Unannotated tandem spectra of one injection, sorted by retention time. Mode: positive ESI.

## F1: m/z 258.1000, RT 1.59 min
strong (>30%): 241.0916 240.0263 99.0122
medium (5-30%): 199.1027 124.9836 220.2391 196.9217 230.9881 168.0760 221.1907 171.0656 106.0921
weak (<5%): 222.2804 242.0763

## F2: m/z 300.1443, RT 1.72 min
strong (>30%): 283.1045 282.0815
medium (5-30%): 271.1700 265.2727 254.2736 241.0825 240.1752 264.2012 167.9473 106.1003 212.1684 281.1921 153.1708 107.0961

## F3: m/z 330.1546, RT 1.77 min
strong (>30%): 207.1637 186.0534
medium (5-30%): 313.2443 312.3343 145.1428 272.1891 270.9120 258.3232

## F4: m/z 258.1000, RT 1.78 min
strong (>30%): 241.2580 240.2525 98.9105
medium (5-30%): 186.1138 199.2298 223.1750 215.0163 156.1931 130.0008 170.9406 226.1976 168.0290 230.1191 170.0228

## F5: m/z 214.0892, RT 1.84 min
strong (>30%): 197.1032 196.2014 157.9459
medium (5-30%): 172.2050 88.1101 154.0587 106.0966 169.1046 114.9358 184.1990 155.0965 156.1934 130.0445 84.1206

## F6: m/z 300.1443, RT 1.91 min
strong (>30%): 283.1790 282.1786
medium (5-30%): 292.0857 228.1883 114.0716 265.0807 240.9467 258.1853 141.8988 271.2478 272.2382 240.1981 281.1544 257.1953

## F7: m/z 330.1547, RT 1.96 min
strong (>30%): 207.0998 186.0131
medium (5-30%): 313.0982 312.1237 144.9620 272.1888 258.0996 244.8848
weak (<5%): 294.3069 268.2135

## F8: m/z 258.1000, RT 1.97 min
strong (>30%): 241.1241 240.2682
medium (5-30%): 98.9642 216.9961 186.0783 223.1352 159.1397 126.1661 212.2203 93.1134 151.1239 197.1080 184.1215 190.2165

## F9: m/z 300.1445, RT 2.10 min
strong (>30%): 283.1787 282.1870
medium (5-30%): 254.2069 154.1165 291.8871 265.2712 140.0249 226.1847 256.1292 168.0348 176.1481 153.0541 110.0216 222.9793

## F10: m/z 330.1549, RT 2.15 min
strong (>30%): 207.1488 185.9795
medium (5-30%): 313.1529 272.1606 258.0781 311.7149 145.0431 298.1910 284.1843 295.1119 270.1978
weak (<5%): 164.9451 267.2849 186.8736

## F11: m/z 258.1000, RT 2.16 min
strong (>30%): 241.0989 240.1007 112.0083
medium (5-30%): 186.0617 213.9756 211.9934 153.1214 199.0811 102.0239 184.0040 201.0159 86.0834 183.1150 239.0486

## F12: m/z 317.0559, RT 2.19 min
strong (>30%): 271.0170 298.9662
medium (5-30%): 289.0718 289.9571 256.1009
weak (<5%): 299.9724

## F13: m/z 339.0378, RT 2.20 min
strong (>30%): 280.9618 311.0060
medium (5-30%): 321.1982 279.1339 293.0611 265.1508

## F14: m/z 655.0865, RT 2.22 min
strong (>30%): 339.0410 609.0008
medium (5-30%): 637.3508 509.0457 581.1417 638.1750 524.4854 611.8286 595.3046 636.6920 475.2085 281.0203 383.1430 265.2321

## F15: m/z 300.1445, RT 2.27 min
strong (>30%): 282.0576 283.2179
medium (5-30%): 256.0834 254.2168 272.2796 268.1384 274.0395 242.1572 239.3012 227.1089 228.1137 265.1574 264.0962 168.1160

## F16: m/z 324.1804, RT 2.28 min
strong (>30%): 306.2433 128.0461 279.0450 280.0676
medium (5-30%): 307.1566 201.0622 252.0886 100.1386 292.2594 293.2017 236.0679 305.2845 278.1794 246.1524

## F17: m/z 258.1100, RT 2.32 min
strong (>30%): 104.1069
medium (5-30%): 184.0735

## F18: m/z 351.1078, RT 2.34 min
strong (>30%): 333.2761 211.0756 332.3882 171.0747
medium (5-30%): 210.0746 218.1060 172.1936 191.9434 219.0418 293.1630 193.1282 331.3607 291.2329 318.9316

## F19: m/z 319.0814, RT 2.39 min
strong (>30%): 302.0739 301.1815
medium (5-30%): 259.1390 300.1418 283.2994 277.2745 273.2417 191.1455 284.1610
weak (<5%): 275.3017

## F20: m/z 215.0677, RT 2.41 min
strong (>30%): 118.9983
medium (5-30%): 101.0045 83.0280 165.0043 97.0597 197.0658

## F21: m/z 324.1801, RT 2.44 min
strong (>30%): 306.0426 292.0060 246.0648 293.0088 127.9629 307.1329 100.0983 305.2552
medium (5-30%): 281.2043 274.0508 245.2034 198.0583 228.0828 201.1224

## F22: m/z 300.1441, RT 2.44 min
strong (>30%): 283.1599
medium (5-30%): 282.1039

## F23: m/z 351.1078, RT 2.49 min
strong (>30%): 333.1988 211.0801 171.0892 218.1341 291.0043
medium (5-30%): 172.1045 219.1498 210.1546 319.1658 332.2405 293.1630 163.0167 292.2886 309.0652

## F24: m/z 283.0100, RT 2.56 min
strong (>30%): 177.0063 132.9729 89.0077
medium (5-30%): 265.1407 195.0079 239.0676 221.0403 251.0198 266.0389
weak (<5%): 209.0739

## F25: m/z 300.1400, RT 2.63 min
strong (>30%): 283.1358
medium (5-30%): 198.0925 241.0972 282.3483 104.0454 237.0405 269.1207 218.1152
weak (<5%): 219.0177

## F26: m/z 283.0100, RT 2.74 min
strong (>30%): 283.0110
weak (<5%): 133.0859 209.0790 241.0974 177.1122

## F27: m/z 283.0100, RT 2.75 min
strong (>30%): 177.0310 133.0956 265.1193 88.9988 195.0167 208.9269 266.1223
medium (5-30%): 239.0826 223.0515 251.1388 201.0453 241.1317 237.1568 247.1727

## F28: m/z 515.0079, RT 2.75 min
strong (>30%): 186.9955 268.9987 104.9922
weak (<5%): 268.9163

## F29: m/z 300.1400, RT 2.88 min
strong (>30%): 283.0651 282.1956 241.0303
medium (5-30%): 168.2084 268.0756 104.0497 200.1239 277.1255 132.0172 179.0844 123.0980 138.9866 212.2371 85.0148

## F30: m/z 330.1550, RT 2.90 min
strong (>30%): 207.0620 313.1962 186.0435 312.2531
medium (5-30%): 295.0168 272.2482 253.2235 284.2351 311.3350 270.1891 297.9888 244.8608 165.0067 145.1130

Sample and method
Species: Homo sapiens
MS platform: LTQ Velos ETD
Preparation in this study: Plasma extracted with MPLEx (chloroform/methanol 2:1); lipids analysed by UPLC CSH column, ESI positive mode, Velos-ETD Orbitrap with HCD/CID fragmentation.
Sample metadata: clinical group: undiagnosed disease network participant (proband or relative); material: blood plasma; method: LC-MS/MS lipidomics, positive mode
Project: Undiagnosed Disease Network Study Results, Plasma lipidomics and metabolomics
